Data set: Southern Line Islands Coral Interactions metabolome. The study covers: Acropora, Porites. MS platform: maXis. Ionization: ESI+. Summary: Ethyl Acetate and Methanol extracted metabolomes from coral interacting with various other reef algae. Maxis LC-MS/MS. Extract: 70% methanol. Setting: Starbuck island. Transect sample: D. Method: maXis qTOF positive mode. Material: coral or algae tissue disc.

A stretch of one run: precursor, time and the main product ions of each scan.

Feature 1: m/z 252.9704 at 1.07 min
110.9794/33% 119.0836/34% 121.0244/28% 122.0931/31% 131.9797/29%
138.9637/28% 158.9277/40% 164.9697/30% 191.9373/40% 195.1076/37%
198.9311/37% 202.9213/31% 207.9650/36% 216.9388/79% 217.9323/37%
222.9856/39% 223.0421/39% 232.0062/32% 232.9561/31% 234.9493/100%
235.9295/32% 236.9679/28%

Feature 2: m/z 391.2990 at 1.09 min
111.1199/35% 139.0058/27% 149.0240/100% 150.0317/29% 167.0545/24%
213.0733/35% 219.0914/23% 225.0440/33% 226.0423/25% 262.1061/34%
277.9240/21% 281.9132/33% 296.9255/28% 297.9038/38% 298.8252/41%
301.9401/22% 324.8960/29% 343.1956/33% 347.8535/28% 348.9011/27%
353.8444/23% 354.9010/34%

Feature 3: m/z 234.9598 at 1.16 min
112.9930/37% 120.9522/36% 136.9203/51% 137.9753/24% 158.9266/23%
168.9689/29% 179.9217/20% 182.9846/45% 184.9703/25% 196.0652/37%
196.9161/19% 197.9452/33% 198.9255/61% 199.1034/22% 199.9440/21%
200.9242/33% 205.0021/18% 208.9420/30% 212.0897/27% 216.9424/100%
217.9441/25% 218.9443/31%

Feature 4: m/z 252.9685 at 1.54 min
140.9272/20% 142.8999/22% 150.9130/19% 152.9517/22% 162.9892/21%
167.0879/17% 168.9169/24% 178.9084/21% 183.9105/21% 196.9438/19%
198.9286/100% 199.9317/25% 200.9447/25% 212.9657/18% 216.9362/24%
218.8851/27% 218.9322/21% 229.0807/19% 234.9491/24% 235.9608/21%
236.9404/21% 252.9665/25%

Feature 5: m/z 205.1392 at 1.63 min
93.0625/26% 101.9474/29% 111.0066/32% 116.9307/44% 120.9832/28%
122.9670/43% 124.9799/48% 130.9550/28% 135.0082/28% 138.9653/100%
139.9673/28% 144.9678/50% 156.9180/34% 156.9810/49% 162.9029/20%
168.9118/32% 174.9824/31% 183.9538/35% 184.9648/34% 195.9090/29%
201.1898/6%

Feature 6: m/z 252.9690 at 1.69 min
116.9344/38% 132.8982/37% 138.9190/29% 150.9669/43% 164.9299/46%
165.8938/35% 167.9226/40% 174.7927/30% 183.9187/39% 185.9894/37%
196.9020/38% 198.9221/34% 199.9326/39% 209.9270/28% 216.9380/59%
217.1220/24% 217.9381/25% 218.9412/40% 230.9251/34% 234.9500/100%
235.9559/54% 236.9402/48%

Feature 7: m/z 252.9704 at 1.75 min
95.0837/37% 98.9692/25% 101.9495/22% 106.0330/25% 147.9062/33%
155.9796/24% 157.0702/30% 167.9149/45% 170.9564/36% 176.9069/32%
182.9860/37% 196.9132/26% 198.9286/100% 199.9307/26% 200.9284/50%
201.9189/28% 216.9387/79% 218.9324/23% 223.9079/22% 234.9481/64%
235.9579/27% 236.9433/29%

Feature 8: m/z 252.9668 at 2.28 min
134.9411/24% 141.0170/29% 163.9232/31% 165.0949/25% 169.9611/31%
172.0720/22% 174.9863/23% 178.9085/25% 183.9106/23% 184.9702/25%
191.9731/29% 193.9222/27% 195.1130/30% 196.9159/27% 197.9479/20%
198.9298/65% 205.9720/24% 216.9348/27% 218.9294/23% 234.9509/100%
235.8692/33% 235.9517/28%

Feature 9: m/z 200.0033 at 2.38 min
78.9643/50% 85.9074/26% 96.9402/39% 106.9921/27% 116.9278/56%
116.9752/35% 117.9446/34% 118.9553/30% 120.9492/59% 122.9500/17%
134.9411/40% 138.9581/32% 139.9530/24% 140.9579/14% 148.9463/39%
148.9633/10% 153.9650/38% 156.9633/100% 168.9661/25% 174.9732/66%
177.9645/27% 178.9722/32%

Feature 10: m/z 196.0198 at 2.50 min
95.0138/43% 113.9440/42% 116.9775/47% 120.9522/34% 134.9401/39%
135.8328/36% 135.9419/38% 136.9742/44% 138.9578/39% 152.9494/43%
156.9614/32% 159.9645/26% 165.8606/18% 172.9452/32% 174.9712/100%
176.9705/33% 192.9921/28%

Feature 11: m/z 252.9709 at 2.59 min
98.9691/24% 120.0126/32% 122.1061/21% 131.9453/27% 138.9635/25%
145.0180/29% 156.9254/36% 156.9753/29% 177.9087/24% 180.9127/25%
184.8049/20% 194.9072/21% 198.9243/33% 200.9328/30% 203.0628/29%
208.9288/21% 213.0150/29% 213.0586/30% 214.9745/25% 216.9372/100%
218.9353/22% 234.9500/92%

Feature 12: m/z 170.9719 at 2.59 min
98.9631/31% 100.9530/31% 103.9161/5% 110.9730/33% 116.9278/90%
118.9314/32% 134.9394/100% 135.9370/32% 142.0161/44% 152.9517/43%
154.9495/33%

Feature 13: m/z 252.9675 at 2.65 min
115.9637/40% 123.0407/33% 138.9333/41% 138.9614/39% 150.9646/36%
153.9456/37% 158.9317/35% 165.9017/35% 166.9544/43% 167.9176/43%
176.8197/31% 176.9441/42% 192.9618/34% 198.9287/97% 200.9275/38%
215.0246/40% 216.9401/100% 217.9442/39% 234.9492/99% 235.9524/35%
236.0101/33% 236.9415/73%

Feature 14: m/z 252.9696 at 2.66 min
96.9560/29% 115.9636/20% 118.1212/20% 133.1002/21% 141.9689/21%
143.9154/29% 156.9680/27% 162.8954/34% 166.9235/24% 184.9690/22%
193.9084/24% 195.8924/25% 198.9237/78% 199.9328/24% 209.9069/26%
209.9559/28% 216.9420/66% 217.9330/29% 218.9236/24% 234.9529/100%
235.1576/24% 236.9485/24%

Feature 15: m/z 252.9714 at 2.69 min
94.8722/27% 101.9233/25% 120.9499/27% 135.1145/27% 140.9154/21%
148.9463/21% 163.9104/27% 174.9742/28% 183.9105/25% 185.9242/24%
198.9292/100% 199.9265/51% 200.9272/34% 204.9192/25% 208.9245/29%
216.9385/55% 217.9473/37% 224.1222/22% 230.8312/30% 234.9509/52%
235.9485/37% 236.9479/24%

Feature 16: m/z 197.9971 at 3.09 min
73.0825/25% 106.9882/36% 112.0009/34% 116.9755/27% 117.9385/23%
120.9523/23% 122.9598/55% 134.9506/54% 136.9719/37% 138.9507/66%
139.0060/24% 140.0051/31% 152.9594/55% 155.1208/29% 156.9609/100%
157.9563/46% 158.9725/45% 174.9271/37% 174.9724/24% 176.9732/31%
177.9781/39% 195.9120/30%

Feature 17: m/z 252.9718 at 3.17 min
49.0495/36% 105.9427/26% 116.9343/28% 131.9156/29% 138.9683/26%
140.9745/26% 158.9164/26% 160.9855/26% 165.8963/24% 166.9748/24%
167.8400/25% 191.9151/27% 198.9329/53% 199.9241/30% 200.9132/28%
200.9752/27% 201.0345/24% 216.9395/26% 218.9382/26% 234.9487/100%
235.9394/32% 239.9583/30%

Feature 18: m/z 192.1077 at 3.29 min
103.0538/34% 106.0761/8% 107.0747/23% 108.0800/34% 131.0782/9%
132.0827/35% 134.0602/100% 134.8257/34% 136.9300/30% 149.0778/30%
150.0953/35% 156.9606/38% 167.0701/28% 174.0989/29% 174.9745/27%
175.0877/30% 180.0072/26% 192.1037/32%

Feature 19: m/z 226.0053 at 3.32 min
98.9613/29% 101.9314/34% 101.9479/100% 104.9588/38% 110.9752/24%
115.9678/26% 120.9561/23% 122.9545/26% 130.9641/27% 137.9612/24%
138.9636/65% 150.9058/25% 156.9726/27% 157.9695/26% 162.9410/26%
166.0553/34% 166.9580/24% 169.0826/29% 174.9717/27% 182.9187/25%
184.9712/24% 184.9760/28%

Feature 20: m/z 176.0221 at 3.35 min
97.9915/49% 100.9511/41% 103.0618/51% 113.9385/30% 116.9323/32%
118.9641/39% 120.9653/47% 122.9523/26% 133.8544/32% 133.9788/40%
134.9481/58% 135.0221/13% 136.9415/50% 138.9526/100% 139.9555/39%
140.9462/39% 156.9675/79% 156.9979/12% 157.9645/39% 158.1071/46%

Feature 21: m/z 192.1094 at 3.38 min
106.0637/36% 107.0705/34% 108.0800/96% 115.0524/34% 116.9302/28%
118.9642/37% 121.9635/27% 122.0580/36% 122.8950/35% 126.9480/34%
133.9628/12% 134.0616/100% 138.9497/25% 150.0929/85% 150.1172/16%
155.8927/23% 168.0982/9% 178.9140/41% 181.0702/29% 183.0789/51%
185.0597/28%

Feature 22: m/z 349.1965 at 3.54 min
121.0506/85% 143.0189/69% 157.0152/74% 184.0293/59% 202.8900/69%
226.8719/72% 235.8630/89% 237.1884/54% 238.9327/54% 242.9117/80%
246.8923/56% 247.0925/69% 248.9041/54% 264.9039/87% 270.8932/61%
272.9164/84% 277.8949/95% 290.8928/100% 314.1624/66% 327.2428/66%
331.1972/56% 334.1667/85%

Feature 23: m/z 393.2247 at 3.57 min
112.0745/24% 123.0472/26% 140.1378/26% 148.9610/28% 149.0219/100%
150.0318/29% 163.0173/34% 196.0846/24% 233.8743/25% 250.8864/27%
257.9339/24% 261.1307/23% 266.8578/30% 276.9262/24% 293.9664/29%
322.1681/29% 333.2470/24% 346.2888/32% 354.1516/26% 362.7885/36%
370.8507/32% 377.8400/24%

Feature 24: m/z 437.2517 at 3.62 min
111.0445/55% 135.1194/78% 189.0475/56% 198.9855/76% 209.0457/85%
278.9438/76% 281.1621/65% 282.8265/75% 294.1918/53% 302.0580/67%
321.8362/100% 325.0972/55% 332.0239/55% 332.8659/73% 335.1174/53%
337.9508/64% 367.8515/73% 370.2034/76% 370.8701/65% 389.0606/75%
401.8724/76% 435.2157/67%

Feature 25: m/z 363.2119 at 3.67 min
121.1032/80% 123.0803/46% 149.0947/59% 151.0990/52% 152.9494/84%
154.9472/56% 156.9330/85% 160.9907/61% 212.9165/59% 216.1524/100%
216.9461/62% 221.0727/57% 232.9925/46% 234.9500/51% 261.1179/46%
297.8970/84% 302.8712/56% 317.3740/67% 320.1172/48% 323.8637/62%
330.8968/66% 338.8989/66%

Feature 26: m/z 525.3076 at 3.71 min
133.9811/68% 144.9991/49% 209.1204/39% 214.9165/80% 232.8862/76%
325.1689/76% 343.1774/54% 348.8269/64% 350.1404/56% 391.2779/54%
396.8488/78% 399.7763/63% 413.2678/59% 414.8672/76% 416.3320/100%
417.1161/59% 443.8141/51% 450.3159/80% 517.0652/44% 519.0676/51%
523.2205/44% 523.2689/73%

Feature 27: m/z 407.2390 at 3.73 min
127.0578/52% 145.0206/45% 207.1448/38% 224.2237/41% 232.9287/47%
292.9469/41% 299.8721/41% 308.8163/41% 310.9149/42% 311.8773/47%
318.0836/41% 327.1170/39% 333.8905/45% 342.9008/61% 349.1726/43%
351.8481/44% 359.8677/43% 368.3368/44% 370.8545/38% 371.3530/40%
405.1733/92% 405.2091/100%

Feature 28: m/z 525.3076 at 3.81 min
135.0034/70% 195.1768/51% 197.0777/58% 229.1558/79% 290.8960/64%
340.0683/49% 344.1139/57% 350.9037/75% 376.8227/45% 378.1413/62%
381.2128/57% 394.2079/75% 410.7579/94% 413.2798/62% 422.1957/77%
423.1982/57% 438.3125/81% 452.8867/64% 456.3113/47% 468.2160/47%
480.7844/83% 499.9648/100%

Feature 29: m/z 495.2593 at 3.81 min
131.0528/77% 146.9200/83% 239.0833/69% 302.1750/79% 308.1272/67%
311.1532/75% 312.2636/75% 344.8860/63% 354.8893/65% 362.0832/65%
363.8123/92% 364.8836/65% 371.0725/69% 391.2024/100% 407.1114/75%
411.8437/73% 427.3396/96% 435.8449/71% 437.2173/81% 437.2630/90%
463.2378/94% 478.2827/67%

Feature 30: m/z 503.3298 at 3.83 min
117.0894/33% 133.0885/100% 149.0995/37% 171.1204/53% 175.0955/44%
177.1108/37% 194.9769/32% 195.0992/33% 206.0406/35% 318.8473/32%
319.1317/32% 320.1886/30% 333.8942/46% 346.9151/41% 351.0683/36%
351.8556/50% 360.0302/29% 366.3875/43% 413.8098/36% 420.3418/41%
435.1064/35% 435.8831/30%

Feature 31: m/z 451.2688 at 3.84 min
100.9452/39% 130.0501/42% 262.0772/41% 282.9938/48% 283.9254/34%
307.9810/47% 323.2230/35% 333.3925/56% 346.9967/38% 347.2006/42%
349.1838/36% 351.2138/34% 364.8158/34% 365.1466/38% 375.1136/42%
386.4112/35% 388.1816/35% 394.8964/34% 416.3441/52% 417.2340/37%
448.7545/31% 449.2061/100%

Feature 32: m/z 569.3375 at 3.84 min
128.0559/42% 221.0461/51% 237.1610/56% 251.0852/53% 271.0653/46%
271.1931/20% 299.0628/41% 302.0060/23% 318.8047/42% 341.3914/100%
375.2216/39% 389.9129/21% 393.4501/49% 396.9597/46% 413.2590/37%
423.3586/75% 474.7512/52% 478.7580/48% 496.7931/25% 502.7911/42%
506.7709/46% 521.1465/35%

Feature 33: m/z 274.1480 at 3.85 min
107.0808/57% 136.9253/58% 142.1184/61% 178.0923/60% 184.0836/65%
184.1106/60% 184.9839/57% 191.1386/72% 209.9819/61% 210.9377/81%
212.0376/60% 214.9149/100% 221.9497/54% 234.9331/85% 235.9152/85%
235.9519/79% 240.8844/56% 243.9150/69% 250.0298/62% 252.9716/75%
272.1282/56% 272.1530/57%

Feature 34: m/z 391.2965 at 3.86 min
107.0891/60% 121.0639/51% 149.0223/100% 191.0918/49% 197.0614/45%
204.9650/62% 205.1385/55% 213.1055/46% 252.1618/49% 258.1195/48%
258.8843/50% 265.9938/83% 296.8778/49% 296.9189/59% 299.0044/56%
311.8318/45% 313.2005/74% 314.8688/56% 318.9185/49% 331.8571/59%
333.2036/54% 359.8755/61%

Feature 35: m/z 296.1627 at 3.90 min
114.1000/100% 124.0094/39% 136.0578/61% 139.0692/50% 150.9669/56%
158.9666/46% 181.0097/53% 185.1109/39% 196.9047/73% 208.9821/40%
209.0080/60% 212.0663/51% 213.1663/46% 214.9163/51% 218.0673/39%
223.9435/57% 234.0021/60% 238.0874/67% 244.9353/43% 252.8859/56%
253.0061/46% 254.9410/47%

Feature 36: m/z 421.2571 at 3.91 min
90.9206/61% 207.1018/73% 214.9134/93% 218.9205/61% 240.1094/70%
250.9778/95% 276.0259/80% 282.0469/70% 293.1137/59% 295.1892/62%
303.1067/64% 314.2083/73% 321.1935/59% 330.9003/84% 331.2226/73%
339.8814/61% 356.8947/100% 358.1743/57% 363.0613/71% 386.1879/59%
392.4556/84% 419.2191/70%

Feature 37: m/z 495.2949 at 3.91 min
125.0711/36% 131.0575/31% 160.9982/45% 197.1143/36% 214.1350/42%
238.8835/39% 247.0831/40% 257.0172/35% 310.1327/31% 322.9115/47%
352.8679/35% 353.2044/36% 353.9604/41% 393.2169/37% 410.0083/47%
421.3336/34% 427.2536/36% 433.2398/35% 470.7781/39% 471.0114/39%
476.2221/31% 493.2256/100%

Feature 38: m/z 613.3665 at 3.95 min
134.0869/79% 184.1049/75% 220.0172/100% 337.1201/58% 379.2104/56%
392.8892/58% 392.9997/73% 397.1377/87% 398.9723/58% 408.2448/58%
413.2628/92% 425.5026/94% 425.7120/71% 432.9372/62% 438.8003/83%
446.0049/63% 467.7899/100% 477.4735/71% 488.3466/60% 517.2184/60%
529.7045/65% 586.9775/69%

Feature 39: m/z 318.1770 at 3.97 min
117.0033/50% 173.1022/50% 181.1249/51% 185.1283/58% 186.9270/71%
197.1143/50% 199.0668/63% 205.1308/100% 212.1273/65% 215.1469/46%
222.0829/50% 240.9027/50% 254.1567/69% 261.9225/61% 262.9220/55%
276.1053/49% 283.9320/58% 285.2179/57% 294.9192/68% 305.2137/54%
315.6566/58% 316.6617/56%

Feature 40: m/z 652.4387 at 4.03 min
118.9747/63% 133.0828/70% 133.9808/51% 134.0910/75% 135.0912/65%
177.1104/78% 177.1634/57% 221.1403/100% 273.2482/63% 305.1402/44%
308.1375/65% 316.1371/44% 391.2848/49% 418.8731/67% 427.8991/83%
449.3060/67% 461.0810/48% 462.9548/57% 549.3886/48% 575.0552/52%
592.3562/70% 608.3907/70%

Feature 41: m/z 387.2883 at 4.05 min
114.1295/8% 130.8933/7% 135.1190/8% 149.0190/7% 151.1452/6%
160.1505/9% 178.1182/28% 179.1279/7% 205.1296/100% 206.1310/24%
236.9153/6% 238.2283/7% 242.0435/6% 252.9012/6% 282.8827/8%
284.8813/6% 294.8673/7% 300.8890/7% 314.1584/7% 319.9100/6%
328.1899/7% 331.3741/7%

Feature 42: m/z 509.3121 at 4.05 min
130.0476/85% 180.0654/83% 206.0487/88% 259.0566/92% 269.1315/67%
276.1147/87% 296.1983/83% 307.8370/79% 330.9106/69% 331.8671/69%
334.8433/69% 355.1478/75% 357.0520/67% 360.9022/73% 372.8572/69%
378.1526/85% 404.8292/90% 405.2018/69% 448.3571/100% 477.1860/75%
507.2079/69% 507.2888/77%

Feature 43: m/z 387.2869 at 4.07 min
109.9919/4% 132.8775/5% 178.1184/25% 179.1216/4% 193.0639/5%
205.1309/100% 205.1843/5% 206.1304/16% 217.0721/5% 223.1371/5%
248.9355/6% 249.9226/5% 260.1345/5% 265.0258/4% 318.8933/4%

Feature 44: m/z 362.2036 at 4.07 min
133.0874/53% 149.9805/47% 156.1347/100% 166.0886/54% 184.1482/51%
197.7883/49% 204.1109/73% 205.1253/46% 208.0797/51% 220.1001/48%
230.9250/48% 240.0795/66% 263.1220/53% 265.9351/54% 285.1170/49%
309.9329/57% 314.2119/49% 316.2332/51% 332.1578/57% 359.2147/48%
359.6977/48% 360.1804/56%

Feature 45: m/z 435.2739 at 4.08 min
133.0886/80% 221.1081/80% 250.1838/80% 251.1260/89% 252.1616/83%
254.1535/76% 255.2080/82% 270.0829/69% 272.1345/85% 280.8448/74%
306.8745/85% 316.9414/89% 318.8791/100% 321.3362/83% 358.9054/80%
375.3215/94% 378.8696/91% 385.2263/67% 391.1988/70% 418.2263/80%
432.1551/72% 433.1984/72%

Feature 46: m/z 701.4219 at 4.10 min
161.0260/68% 205.1330/100% 213.0500/32% 249.0078/80% 392.8303/38%
412.8222/76% 466.9296/64% 473.1130/72% 517.4677/76% 519.8202/68%
606.7531/56% 654.2374/48% 658.9498/32% 699.3565/74% 699.4091/44%

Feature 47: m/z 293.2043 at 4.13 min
105.0329/42% 156.1403/40% 158.1468/38% 160.1318/74% 183.1984/50%
193.1160/43% 194.0845/71% 196.8737/45% 205.1310/38% 207.8956/36%
211.1258/45% 212.0991/100% 220.1307/42% 230.1075/57% 232.9312/43%
239.0985/36% 252.0158/51% 259.0662/41% 262.9344/60% 265.1692/38%
270.8845/38% 276.9852/39%

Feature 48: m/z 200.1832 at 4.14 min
80.9396/9% 96.9420/36% 97.1086/28% 110.9498/19% 116.9729/36%
120.9506/100% 130.9479/21% 138.9586/32% 139.9622/24% 140.9568/30%
155.0385/7% 156.9747/32% 158.9789/21% 170.0360/20% 174.9687/52%
174.9882/34% 175.9713/21% 176.9840/19% 184.9644/8%

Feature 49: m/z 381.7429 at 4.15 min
99.0799/47% 102.0638/35% 144.0756/38% 151.1060/37% 155.1030/37%
156.1381/100% 175.0925/39% 183.1505/66% 184.1505/32% 201.0934/35%
203.1165/38% 206.1287/34% 212.0862/33% 217.0981/34% 228.1775/32%
289.1425/32% 290.8991/35% 291.8606/42% 313.1291/40% 317.9089/41%
344.0656/34% 363.1592/35%

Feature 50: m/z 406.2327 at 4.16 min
99.9874/76% 122.0614/81% 144.0741/76% 166.0913/100% 222.0798/81%
229.1137/78% 232.1211/86% 254.0899/88% 277.1047/80% 295.1446/83%
304.2927/76% 318.8931/81% 320.3306/81% 357.0186/78% 358.9580/80%
360.0070/78% 362.1818/88% 362.2083/76% 372.1776/78% 391.2891/85%
403.2030/85% 403.7151/93%

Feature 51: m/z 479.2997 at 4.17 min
102.0539/73% 109.1106/95% 184.0697/58% 216.0614/65% 222.1094/65%
234.0689/71% 276.0819/58% 281.8896/74% 296.0240/68% 296.1438/58%
299.1863/60% 324.8778/69% 330.8276/58% 334.8983/73% 339.8592/65%
346.2291/74% 350.8814/63% 385.1284/66% 449.1714/84% 449.2135/63%
459.2583/79% 477.2636/100%

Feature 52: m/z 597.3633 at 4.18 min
172.0066/55% 225.1363/77% 300.1924/52% 307.2300/49% 310.7496/60%
339.8812/63% 353.2079/58% 365.2221/60% 403.1774/61% 413.2615/65%
413.8092/61% 414.0724/63% 450.3321/61% 477.7780/61% 486.4747/52%
487.2784/49% 500.4857/49% 500.7707/58% 524.2947/63% 595.2085/100%
595.3202/60% 595.3881/54%

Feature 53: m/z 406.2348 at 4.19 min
164.9209/71% 177.1238/64% 208.0881/68% 228.1206/81% 246.0672/92%
252.0950/76% 270.1286/68% 276.0952/64% 296.1302/77% 297.9138/79%
304.9527/66% 324.1571/100% 335.1023/69% 337.8917/84% 338.2357/68%
341.3578/74% 344.1029/71% 348.1576/69% 359.9202/73% 375.1825/66%
377.8937/89% 388.1855/68%

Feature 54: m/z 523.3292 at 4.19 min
109.1023/79% 113.0267/100% 113.0605/70% 123.1133/71% 178.1079/70%
288.9914/73% 325.1719/77% 342.2005/73% 369.8850/61% 377.1783/73%
392.8537/61% 409.9517/66% 414.2506/75% 432.4734/91% 442.3638/96%
446.8249/68% 474.7982/66% 489.2487/77% 504.2195/62% 505.2435/68%
521.2499/59% 521.2902/68%

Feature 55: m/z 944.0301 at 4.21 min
317.2141/60% 578.7271/84% 592.8945/60% 666.1882/65% 666.2756/74%
717.3503/47% 729.1420/46% 737.7070/68% 738.1232/61% 739.6706/40%
742.4555/74% 755.2056/93% 763.2894/100% 811.6745/61% 820.6813/58%
822.6724/70% 863.9843/53% 875.8718/21%

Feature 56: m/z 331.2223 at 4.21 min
121.0221/60% 123.1155/69% 132.1419/71% 150.1364/90% 156.9353/63%
169.0695/58% 194.8683/76% 197.0359/66% 207.9360/71% 213.8990/98%
218.0936/100% 220.9334/81% 229.8614/60% 233.0681/73% 256.8799/58%
276.9026/84% 279.9015/73% 290.1463/79% 298.2059/60% 322.8862/74%
328.7493/63% 329.1883/95%

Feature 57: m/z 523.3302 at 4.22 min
101.0670/63% 104.1090/66% 114.9668/100% 148.0004/64% 257.7738/88%
276.0786/66% 276.9921/80% 290.1836/76% 316.2011/90% 355.1744/64%
369.9692/75% 395.9842/76% 401.4249/88% 403.1654/70% 405.1581/68%
424.0914/66% 430.2040/88% 468.2376/64% 472.5240/75% 492.2645/92%
505.1987/93% 521.2995/76%

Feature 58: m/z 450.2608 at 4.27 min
168.1004/100% 184.0697/68% 252.3194/81% 266.1621/91% 296.8738/74%
301.1967/70% 337.8477/77% 339.1807/77% 348.1873/77% 353.0546/70%
353.1518/75% 355.8762/74% 357.7033/75% 366.9167/93% 368.9172/81%
375.3367/77% 381.0070/81% 385.1635/74% 404.9097/81% 417.1927/75%
419.8802/82% 448.2059/74%

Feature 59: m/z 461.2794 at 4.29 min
95.0855/46% 124.0803/52% 133.0857/67% 142.0991/60% 144.0763/96%
166.0936/52% 189.1047/57% 222.1717/45% 263.1186/42% 269.0371/50%
305.8988/49% 346.8516/50% 358.8260/57% 369.1313/55% 388.1183/63%
397.8519/53% 403.1095/46% 406.6899/43% 431.2284/45% 446.1183/50%
458.2096/54% 459.1260/100%

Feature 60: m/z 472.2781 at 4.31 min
124.0757/84% 144.0727/86% 147.1009/84% 166.0909/78% 167.0105/74%
167.0722/78% 197.1111/81% 254.1182/78% 287.1669/71% 311.1249/76%
332.1718/83% 379.0433/100% 388.1219/72% 398.9440/72% 402.8734/72%
426.2762/95% 431.1578/84% 431.8670/74% 442.2001/74% 444.0604/74%
445.0382/79% 464.1075/90%
